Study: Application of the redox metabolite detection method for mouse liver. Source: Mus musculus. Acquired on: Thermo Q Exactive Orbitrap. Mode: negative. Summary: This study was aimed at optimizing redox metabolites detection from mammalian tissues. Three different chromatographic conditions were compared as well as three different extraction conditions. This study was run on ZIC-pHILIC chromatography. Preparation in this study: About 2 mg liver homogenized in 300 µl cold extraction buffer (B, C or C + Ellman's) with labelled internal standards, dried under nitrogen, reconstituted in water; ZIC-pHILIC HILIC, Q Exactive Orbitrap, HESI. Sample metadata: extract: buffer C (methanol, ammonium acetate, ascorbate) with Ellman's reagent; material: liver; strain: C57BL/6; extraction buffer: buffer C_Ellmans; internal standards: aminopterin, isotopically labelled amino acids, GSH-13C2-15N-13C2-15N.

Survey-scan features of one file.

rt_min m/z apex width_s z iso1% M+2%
3.18 110.991 5.1e5 6 - - -
3.18 126.968 4.6e5 6 - - -
3.18 417.097 5.7e4 15 - - -
3.18 186.114 3.5e4 15 - - -
3.18 113.061 3.4e4 19 - - -
3.21 117.056 3.8e5 16 1 8 -
3.21 448.966 2.6e5 47 - - -
3.21 224.978 2.3e5 45 - - -
3.21 322.907 2.2e5 4 - - -
3.21 366.980 1.6e5 16 - - -
3.21 367.971 1.1e5 13 - - -
3.21 151.964 7.5e4 25 - - -
3.21 269.080 5.8e4 21 - - -
3.21 187.098 4.9e4 69 - - -
3.21 94.993 3.1e4 33 - - -
3.23 274.984 3.2e5 18 - - -
3.23 178.985 1.4e5 13 - - -
3.23 181.991 9.0e4 67 - - -
3.23 150.986 9.0e4 18 - - -
3.23 208.046 7.6e4 19 - - -
3.23 121.983 7.2e4 54 - - -
3.23 169.087 6.7e4 87 - - -
3.23 260.923 6.4e4 25 - - -
3.23 284.957 6.1e4 32 - - -
3.23 366.970 4.4e4 19 - - -
3.23 392.986 3.7e4 12 - - -
3.25 460.905 2.8e5 22 1 20 10
3.26 100.986 2.4e5 28 - - -
3.26 152.971 1.2e5 22 - - -
3.26 167.989 6.1e4 21 - - -
3.26 90.971 5.0e4 66 - - -
3.26 168.966 4.0e4 13 - - -
3.28 96.977 1.0e5 10 - - -
3.28 99.009 1.0e5 22 - - -
3.28 158.127 9.5e4 15 - - -
3.28 381.230 4.1e4 16 - - -
3.28 136.041 3.7e4 7 - - -
3.28 216.933 3.6e4 12 - - -
3.28 672.910 3.0e4 13 - - -
3.31 178.985 1.1e5 15 - - -
